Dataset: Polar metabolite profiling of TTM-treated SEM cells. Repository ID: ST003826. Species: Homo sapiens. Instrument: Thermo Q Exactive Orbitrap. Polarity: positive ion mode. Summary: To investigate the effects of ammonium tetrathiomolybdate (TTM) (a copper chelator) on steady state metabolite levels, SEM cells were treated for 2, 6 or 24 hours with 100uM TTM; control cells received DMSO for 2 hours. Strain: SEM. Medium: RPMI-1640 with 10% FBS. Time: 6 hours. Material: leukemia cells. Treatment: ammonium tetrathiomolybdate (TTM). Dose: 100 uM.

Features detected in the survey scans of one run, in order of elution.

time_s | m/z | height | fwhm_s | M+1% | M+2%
307 | 154.087 | 1.5e5 | 55 | - | -
307 | 288.120 | 1.4e5 | 14 | - | -
307 | 309.109 | 1.4e5 | 16 | - | -
309 | 169.061 | 6.2e5 | 32 | - | -
309 | 151.097 | 3.2e5 | 33 | - | -
309 | 346.151 | 2.8e5 | 18 | - | -
309 | 283.093 | 2.5e5 | 40 | - | -
309 | 87.044 | 2.5e5 | 24 | - | -
309 | 140.071 | 2.4e5 | 60 | - | -
309 | 528.076 | 2.3e5 | 14 | - | -
309 | 82.053 | 2.2e5 | 47 | - | -
309 | 170.118 | 1.8e5 | 10 | - | -
309 | 256.176 | 1.8e5 | 72 | - | -
309 | 746.571 | 1.6e5 | 16 | - | -
309 | 247.101 | 1.5e5 | 25 | - | -
309 | 135.085 | 1.3e5 | 11 | - | -
310 | 138.116 | 9.3e5 | 18 | - | -
310 | 322.114 | 2.1e5 | 62 | - | -
310 | 260.125 | 2.0e5 | 41 | - | -
310 | 567.065 | 1.7e5 | 14 | - | -
310 | 158.191 | 1.6e5 | 20 | - | -
311 | 289.137 | 3.1e5 | 24 | - | -
311 | 132.097 | 2.3e5 | 14 | - | -
311 | 139.114 | 1.5e5 | 6 | - | -
311 | 157.069 | 1.1e5 | 12 | - | -
312 | 366.076 | 2.8e5 | 28 | - | -
312 | 185.084 | 2.5e5 | 13 | - | -
312 | 569.962 | 2.2e5 | 32 | - | -
312 | 133.099 | 1.7e5 | 6 | - | -
312 | 342.119 | 1.6e5 | 13 | - | -
312 | 376.125 | 1.5e5 | 9 | - | -
312 | 211.108 | 1.5e5 | 24 | - | -
312 | 762.595 | 1.4e5 | 13 | - | -
313 | 234.098 | 8.6e5 | 54 | - | -
313 | 190.072 | 6.0e5 | 38 | - | -
313 | 212.056 | 5.8e5 | 34 | - | -
313 | 160.074 | 3.1e5 | 16 | - | -
313 | 102.066 | 2.1e5 | 17 | - | -
313 | 263.051 | 2.0e5 | 16 | - | -
313 | 154.061 | 1.9e5 | 16 | - | -
313 | 177.066 | 1.8e5 | 7 | - | -
313 | 400.245 | 1.8e5 | 51 | - | -
313 | 536.167 | 1.8e5 | 48 | - | -
313 | 383.219 | 1.7e5 | 63 | - | -
313 | 758.570 | 1.7e5 | 12 | - | -
313 | 473.266 | 1.4e5 | 14 | - | -
314 | 187.061 | 5.6e5 | 31 | - | -
314 | 186.089 | 3.4e5 | 7 | - | -
314 | 233.085 | 2.7e5 | 21 | - | -
314 | 185.074 | 2.1e5 | 13 | - | -
314 | 123.081 | 1.7e5 | 16 | - | -
314 | 208.061 | 1.6e5 | 13 | - | -
314 | 155.107 | 1.5e5 | 22 | - | -
314 | 312.108 | 1.4e5 | 17 | - | -
314 | 188.056 | 1.4e5 | 15 | - | -
316 | 188.075 | 2.2e5 | 39 | - | -
316 | 159.083 | 1.8e5 | 14 | - | -
316 | 526.433 | 1.7e5 | 37 | - | -
316 | 813.686 | 1.6e5 | 23 | - | -
317 | 202.072 | 6.5e5 | 53 | - | -
317 | 205.105 | 3.5e5 | 13 | - | -
317 | 140.107 | 2.5e5 | 32 | - | -
317 | 178.072 | 1.9e5 | 24 | - | -
317 | 300.120 | 1.6e5 | 18 | - | -
317 | 374.109 | 1.5e5 | 33 | - | -
318 | 236.113 | 4.3e5 | 21 | - | -
318 | 124.040 | 3.5e5 | 39 | - | -
318 | 205.119 | 3.3e5 | 60 | - | -
318 | 260.077 | 3.2e5 | 46 | - | -
318 | 133.072 | 2.8e5 | 15 | - | -
318 | 76.076 | 2.5e5 | 14 | - | -
318 | 295.212 | 2.5e5 | 57 | - | -
318 | 182.093 | 1.9e5 | 30 | - | -
318 | 240.143 | 1.8e5 | 32 | - | -
318 | 205.091 | 1.7e5 | 40 | - | -
318 | 227.067 | 1.5e5 | 33 | - | -
319 | 284.125 | 3.6e5 | 32 | - | -
319 | 300.108 | 3.0e5 | 56 | - | -
319 | 216.098 | 2.5e5 | 31 | - | -
319 | 123.092 | 1.6e5 | 38 | - | -
319 | 365.208 | 1.4e5 | 12 | - | -
320 | 221.056 | 5.1e5 | 25 | - | -
320 | 251.096 | 1.8e5 | 16 | - | -
320 | 227.140 | 1.7e5 | 21 | - | -
320 | 295.093 | 1.6e5 | 10 | - | -
320 | 175.080 | 1.4e5 | 31 | - | -
320 | 214.119 | 1.3e5 | 13 | - | -
321 | 254.066 | 5.6e5 | 24 | - | -
321 | 302.135 | 3.4e5 | 49 | - | -
321 | 144.077 | 2.9e5 | 25 | - | -
321 | 817.936 | 2.8e5 | 52 | - | -
321 | 236.077 | 2.3e5 | 28 | - | -
321 | 140.035 | 2.1e5 | 43 | - | -
321 | 496.940 | 2.0e5 | 32 | - | -
321 | 123.100 | 1.9e5 | 54 | - | -
321 | 307.103 | 1.5e5 | 15 | - | -
321 | 278.248 | 1.4e5 | 10 | - | -
322 | 278.124 | 1.9e5 | 32 | - | -
322 | 532.017 | 1.8e5 | 8 | - | -
322 | 417.022 | 1.7e5 | 16 | - | -
322 | 158.191 | 1.5e5 | 12 | - | -
322 | 324.065 | 1.3e5 | 8 | - | -
324 | 185.084 | 3.6e5 | 17 | - | -
324 | 328.103 | 2.5e5 | 46 | - | -
324 | 168.114 | 2.3e5 | 48 | - | -
324 | 438.380 | 2.1e5 | 81 | - | -
324 | 229.200 | 1.4e5 | 20 | - | -
324 | 208.061 | 1.2e5 | 13 | - | -
325 | 220.082 | 6.7e5 | 59 | - | -
325 | 150.055 | 5.4e5 | 17 | - | -
325 | 286.140 | 5.1e5 | 44 | - | -
325 | 272.077 | 4.8e5 | 44 | - | -
325 | 235.076 | 4.2e5 | 15 | - | -
325 | 276.196 | 3.5e5 | 62 | - | -
325 | 233.066 | 2.6e5 | 40 | - | -
325 | 168.139 | 2.5e5 | 66 | - | -
325 | 229.119 | 2.2e5 | 62 | - | -
325 | 263.124 | 1.9e5 | 20 | - | -
325 | 130.087 | 1.6e5 | 30 | - | -
325 | 270.117 | 1.6e5 | 15 | - | -
325 | 436.933 | 1.6e5 | 33 | - | -
325 | 376.125 | 1.5e5 | 8 | - | -
325 | 270.109 | 1.4e5 | 6 | - | -
325 | 343.115 | 1.4e5 | 18 | - | -
325 | 248.077 | 1.3e5 | 18 | - | -
326 | 203.056 | 7.5e5 | 40 | - | -
326 | 249.109 | 5.4e5 | 54 | - | -
326 | 212.104 | 4.4e5 | 60 | - | -
326 | 301.104 | 2.9e5 | 41 | - | -
326 | 267.098 | 2.4e5 | 62 | - | -
326 | 294.119 | 2.1e5 | 41 | - | -
326 | 246.170 | 2.0e5 | 41 | - | -
326 | 289.104 | 1.8e5 | 30 | - | -
326 | 285.080 | 1.8e5 | 14 | - | -
326 | 368.426 | 1.4e5 | 9 | - | -
326 | 335.107 | 1.4e5 | 10 | - | -
326 | 218.066 | 1.3e5 | 23 | - | -
327 | 434.936 | 9.4e5 | 86 | - | -
327 | 270.098 | 3.7e5 | 36 | - | -
327 | 147.077 | 2.9e5 | 49 | - | -
327 | 185.045 | 2.6e5 | 56 | - | -
327 | 124.063 | 2.6e5 | 48 | - | -
327 | 169.069 | 1.9e5 | 23 | - | -
327 | 290.124 | 1.6e5 | 40 | - | -
327 | 109.101 | 1.4e5 | 24 | - | -
328 | 219.098 | 5.3e5 | 85 | - | -
328 | 242.114 | 4.0e5 | 53 | - | -
328 | 318.119 | 3.7e5 | 45 | - | -
328 | 142.087 | 2.4e5 | 54 | - | -
328 | 100.076 | 1.5e5 | 35 | - | -
328 | 240.051 | 1.4e5 | 15 | - | -
328 | 345.130 | 1.2e5 | 7 | - | -
329 | 815.939 | 9.6e5 | 64 | - | -
329 | 112.051 | 4.5e5 | 17 | - | -
329 | 190.098 | 1.9e5 | 21 | - | -
329 | 156.139 | 1.8e5 | 49 | - | -
329 | 360.093 | 1.7e5 | 20 | - | -
329 | 424.364 | 1.4e5 | 28 | - | -
329 | 148.061 | 1.3e5 | 13 | - | -
329 | 158.045 | 1.1e5 | 8 | - | -
330 | 118.082 | 5.2e5 | 8 | - | -
330 | 272.125 | 2.7e5 | 68 | - | -
330 | 153.103 | 2.3e5 | 17 | - | -
330 | 128.071 | 1.7e5 | 28 | - | -
330 | 413.023 | 1.7e5 | 17 | - | -
330 | 228.098 | 1.7e5 | 47 | - | -
330 | 528.076 | 1.6e5 | 14 | - | -
330 | 131.118 | 1.4e5 | 28 | - | -
330 | 362.109 | 1.1e5 | 13 | - | -
332 | 118.082 | 7.1e5 | 11 | - | -
332 | 173.056 | 5.4e5 | 33 | - | -
332 | 394.354 | 1.6e5 | 28 | - | -
333 | 343.131 | 2.1e5 | 28 | - | -
333 | 144.175 | 1.6e5 | 48 | - | -
333 | 139.114 | 1.2e5 | 6 | - | -
334 | 185.084 | 4.6e5 | 9 | - | -
334 | 218.086 | 3.0e5 | 16 | - | -
334 | 170.118 | 2.2e5 | 76 | - | -
334 | 132.097 | 2.0e5 | 11 | - | -
334 | 208.082 | 1.7e5 | 18 | - | -
334 | 155.107 | 1.6e5 | 23 | - | -
334 | 345.088 | 1.5e5 | 28 | - | -
334 | 282.098 | 1.4e5 | 35 | - | -
334 | 365.208 | 1.4e5 | 22 | - | -
334 | 238.119 | 1.3e5 | 16 | - | -
334 | 532.016 | 1.2e5 | 9 | - | -
334 | 90.548 | 9.3e4 | 8 | - | -
335 | 255.098 | 4.7e5 | 64 | - | -
335 | 195.077 | 3.7e5 | 68 | - | -
335 | 185.100 | 2.8e5 | 64 | - | -
336 | 150.077 | 7.3e5 | 10 | - | -
336 | 560.048 | 4.0e5 | 20 | - | -
336 | 187.097 | 3.4e5 | 47 | - | -
336 | 177.143 | 3.1e5 | 16 | - | -
336 | 215.067 | 2.3e5 | 47 | - | -
336 | 395.996 | 2.3e5 | 99 | - | -
336 | 247.093 | 2.0e5 | 31 | - | -
336 | 435.939 | 1.7e5 | 25 | - | -
336 | 91.107 | 1.6e5 | 13 | - | -
336 | 293.196 | 1.6e5 | 12 | - | -
336 | 171.186 | 1.4e5 | 8 | - | -
336 | 320.098 | 1.2e5 | 7 | - | -
337 | 129.105 | 4.9e5 | 5 | - | -
337 | 185.101 | 4.5e5 | 35 | - | -
337 | 289.092 | 3.7e5 | 28 | - | -
337 | 382.071 | 2.8e5 | 35 | - | -
337 | 274.140 | 2.0e5 | 51 | - | -
337 | 185.104 | 1.8e5 | 16 | - | -
337 | 181.061 | 1.5e5 | 28 | - | -
337 | 514.089 | 1.5e5 | 7 | - | -
340 | 567.065 | 1.9e5 | 25 | - | -
340 | 830.908 | 1.4e5 | 10 | - | -
340 | 116.144 | 1.3e5 | 25 | - | -
340 | 345.130 | 1.2e5 | 9 | - | -
340 | 270.109 | 1.1e5 | 10 | - | -
341 | 131.082 | 9.9e5 | 37 | - | -
341 | 172.061 | 7.2e5 | 54 | - | -
341 | 186.089 | 5.0e5 | 37 | - | -
341 | 185.085 | 4.7e5 | 22 | - | -
341 | 477.952 | 4.5e5 | 31 | - | -
341 | 185.086 | 3.4e5 | 14 | - | -
341 | 120.061 | 2.0e5 | 15 | - | -
341 | 254.114 | 1.7e5 | 23 | - | -
341 | 468.391 | 1.7e5 | 13 | - | -
341 | 357.130 | 1.6e5 | 28 | - | -
341 | 228.106 | 1.5e5 | 20 | - | -
341 | 198.088 | 1.3e5 | 16 | - | -
341 | 207.125 | 1.1e5 | 20 | - | -
342 | 116.071 | 6.0e5 | 28 | - | -
342 | 118.090 | 6.0e5 | 20 | - | -
342 | 281.114 | 3.9e5 | 28 | - | -
342 | 198.044 | 3.5e5 | 54 | - | -
342 | 474.011 | 2.2e5 | 44 | - | -
342 | 302.017 | 1.8e5 | 23 | - | -
342 | 408.369 | 1.6e5 | 47 | - | -
342 | 358.142 | 1.6e5 | 17 | - | -
342 | 368.426 | 1.4e5 | 9 | - | -
342 | 526.433 | 1.2e5 | 8 | - | -
343 | 602.003 | 1.1e5 | 6 | - | -
344 | 232.155 | 9.5e5 | 25 | - | -
344 | 631.054 | 1.3e5 | 22 | - | -
344 | 154.074 | 1.2e5 | 10 | - | -
345 | 218.103 | 3.8e5 | 116 | - | -
345 | 181.098 | 1.6e5 | 28 | - | -
345 | 680.481 | 1.2e5 | 14 | - | -
345 | 384.297 | 1.1e5 | 13 | - | -
345 | 151.087 | 1.1e5 | 12 | - | -
347 | 300.128 | 4.1e5 | 24 | - | -
347 | 325.121 | 2.9e5 | 28 | - | -
347 | 410.942 | 1.9e5 | 32 | - | -
347 | 125.108 | 1.2e5 | 9 | - | -
348 | 451.938 | 3.5e5 | 37 | - | -
348 | 366.076 | 1.7e5 | 13 | - | -
348 | 448.364 | 1.5e5 | 16 | - | -
348 | 294.055 | 1.4e5 | 8 | - | -
348 | 364.125 | 1.3e5 | 20 | - | -
348 | 192.107 | 1.2e5 | 7 | - | -
349 | 263.103 | 4.5e5 | 23 | - | -
349 | 577.008 | 1.2e5 | 7 | - | -
350 | 276.128 | 5.2e5 | 28 | - | -
350 | 630.051 | 4.6e5 | 48 | - | -
350 | 561.018 | 3.0e5 | 13 | - | -
350 | 253.119 | 2.1e5 | 23 | - | -
350 | 102.066 | 1.8e5 | 14 | - | -
350 | 258.117 | 1.8e5 | 21 | - | -
350 | 183.113 | 1.7e5 | 20 | - | -
350 | 191.126 | 1.7e5 | 10 | - | -
350 | 339.118 | 1.6e5 | 20 | - | -
350 | 286.249 | 1.5e5 | 68 | - | -
350 | 114.068 | 1.3e5 | 7 | - | -
350 | 358.114 | 1.1e5 | 9 | - | -
351 | 102.051 | 3.0e5 | 14 | - | -
351 | 231.109 | 2.9e5 | 15 | - | -
351 | 120.061 | 2.9e5 | 16 | - | -
351 | 452.930 | 2.7e5 | 41 | - | -
351 | 134.069 | 1.7e5 | 14 | - | -
351 | 260.094 | 1.7e5 | 21 | - | -
351 | 263.124 | 1.3e5 | 26 | - | -
351 | 268.130 | 1.1e5 | 15 | - | -
352 | 579.983 | 1.8e5 | 23 | - | -
352 | 292.114 | 1.8e5 | 20 | - | -
352 | 482.907 | 1.8e5 | 29 | - | -
352 | 160.097 | 1.6e5 | 17 | - | -
352 | 136.022 | 1.5e5 | 69 | - | -
352 | 233.158 | 1.2e5 | 15 | - | -
352 | 229.200 | 9.8e4 | 8 | - | -
353 | 278.105 | 4.3e5 | 33 | - | -
353 | 104.053 | 2.5e5 | 18 | - | -
353 | 166.108 | 2.4e5 | 18 | - | -
353 | 218.114 | 2.0e5 | 39 | - | -
353 | 247.167 | 1.5e5 | 54 | - | -
353 | 137.046 | 1.5e5 | 28 | - | -
353 | 190.050 | 1.2e5 | 10 | - | -
353 | 107.066 | 1.2e5 | 15 | - | -
353 | 157.072 | 1.0e5 | 12 | - | -
356 | 466.909 | 8.3e5 | 31 | 20 | 24
356 | 457.305 | 3.5e5 | 138 | - | -
356 | 278.124 | 2.1e5 | 31 | - | -
356 | 116.107 | 1.9e5 | 48 | - | -
356 | 440.945 | 1.8e5 | 58 | - | -
356 | 487.006 | 1.6e5 | 23 | - | -
356 | 165.103 | 1.5e5 | 14 | - | -
356 | 146.062 | 1.4e5 | 17 | - | -
356 | 304.151 | 1.3e5 | 12 | - | -
356 | 361.142 | 1.3e5 | 12 | - | -
356 | 142.087 | 1.1e5 | 21 | - | -
356 | 158.191 | 1.1e5 | 10 | - | -
356 | 313.104 | 1.1e5 | 8 | - | -
356 | 326.254 | 9.8e4 | 12 | - | -
357 | 133.032 | 7.4e5 | 20 | - | -
357 | 109.064 | 6.3e5 | 20 | - | -
357 | 204.100 | 5.4e5 | 18 | - | -
357 | 158.068 | 4.4e5 | 21 | - | -
357 | 155.069 | 4.2e5 | 22 | - | -
357 | 134.118 | 2.8e5 | 36 | - | -
357 | 182.093 | 2.3e5 | 30 | - | -
357 | 838.915 | 2.2e5 | 52 | - | -
357 | 140.045 | 2.0e5 | 17 | - | -
357 | 118.066 | 1.7e5 | 28 | - | -
357 | 182.191 | 1.6e5 | 31 | - | -
358 | 331.154 | 1.4e5 | 8 | - | -
359 | 277.137 | 2.5e5 | 24 | - | -
359 | 220.130 | 1.4e5 | 18 | - | -
359 | 198.088 | 9.7e4 | 13 | - | -
360 | 551.011 | 1.6e5 | 16 | - | -
360 | 380.338 | 1.6e5 | 56 | - | -
360 | 84.064 | 1.1e5 | 15 | - | -
360 | 130.087 | 9.7e4 | 10 | - | -
362 | 102.052 | 5.0e5 | 13 | - | -
362 | 121.063 | 2.5e5 | 43 | - | -
362 | 129.105 | 1.8e5 | 13 | - | -
362 | 211.089 | 1.8e5 | 40 | - | -
362 | 335.107 | 1.4e5 | 23 | - | -
362 | 155.046 | 1.3e5 | 15 | - | -
362 | 217.065 | 1.2e5 | 32 | - | -
363 | 260.113 | 7.3e5 | 36 | - | -
363 | 229.099 | 6.3e5 | 21 | - | -
363 | 349.142 | 4.8e5 | 17 | - | -
363 | 281.081 | 3.5e5 | 16 | - | -
363 | 199.181 | 2.6e5 | 33 | - | -
363 | 246.114 | 2.4e5 | 25 | - | -
363 | 228.103 | 2.2e5 | 15 | - | -
363 | 218.176 | 2.0e5 | 22 | - | -
363 | 313.177 | 1.5e5 | 30 | - | -
363 | 205.091 | 1.4e5 | 13 | - | -
363 | 155.107 | 1.4e5 | 18 | - | -
363 | 468.391 | 1.3e5 | 9 | - | -
363 | 384.297 | 1.1e5 | 20 | - | -
363 | 240.051 | 1.1e5 | 7 | - | -
364 | 247.110 | 1.0e6 | 33 | - | -
364 | 172.072 | 3.5e5 | 15 | - | -
364 | 263.070 | 2.7e5 | 36 | - | -
364 | 242.103 | 2.6e5 | 31 | - | -
364 | 307.077 | 2.4e5 | 20 | - | -
364 | 643.083 | 1.8e5 | 24 | - | -
364 | 526.433 | 1.4e5 | 41 | - | -
364 | 536.167 | 1.0e5 | 23 | - | -
364 | 277.201 | 1.0e5 | 9 | - | -
364 | 631.053 | 9.9e4 | 6 | - | -
364 | 403.306 | 9.6e4 | 9 | - | -
364 | 228.098 | 9.4e4 | 8 | - | -
365 | 413.023 | 1.4e5 | 43 | - | -
365 | 190.050 | 1.1e5 | 5 | - | -
365 | 109.101 | 1.1e5 | 8 | - | -
365 | 358.369 | 1.1e5 | 13 | - | -
366 | 240.099 | 1.4e5 | 18 | - | -
366 | 224.040 | 1.1e5 | 31 | - | -
366 | 557.995 | 1.1e5 | 22 | - | -
366 | 374.109 | 9.4e4 | 9 | - | -
368 | 816.934 | 6.8e5 | 101 | - | -
368 | 102.052 | 5.6e5 | 10 | - | -
368 | 120.061 | 4.4e5 | 28 | - | -
368 | 236.113 | 4.3e5 | 28 | - | -
368 | 159.070 | 2.1e5 | 8 | - | -
368 | 435.940 | 2.1e5 | 31 | - | -
368 | 348.146 | 1.8e5 | 18 | - | -
368 | 116.144 | 1.5e5 | 6 | - | -
368 | 436.933 | 1.4e5 | 26 | - | -
368 | 368.426 | 1.2e5 | 25 | - | -
368 | 166.071 | 1.1e5 | 29 | - | -
368 | 912.012 | 1.1e5 | 18 | - | -
368 | 154.087 | 1.0e5 | 10 | - | -
370 | 102.052 | 4.6e5 | 18 | - | -
370 | 602.003 | 1.6e5 | 38 | - | -
370 | 235.081 | 1.3e5 | 25 | - | -
370 | 498.029 | 1.2e5 | 14 | - | -
371 | 230.103 | 9.6e5 | 28 | - | -
371 | 184.109 | 7.3e5 | 66 | - | -
371 | 102.059 | 5.6e5 | 31 | - | -
371 | 120.070 | 4.5e5 | 38 | - | -
371 | 185.165 | 2.6e5 | 28 | - | -
371 | 424.365 | 1.6e5 | 22 | - | -
371 | 192.107 | 1.3e5 | 20 | - | -
371 | 210.077 | 1.2e5 | 13 | - | -
371 | 336.312 | 9.9e4 | 21 | - | -
372 | 220.118 | 4.0e5 | 22 | - | -
372 | 420.957 | 2.5e5 | 22 | - | -
372 | 141.060 | 2.2e5 | 8 | - | -
372 | 216.098 | 2.0e5 | 23 | - | -
372 | 313.144 | 1.9e5 | 104 | - | -
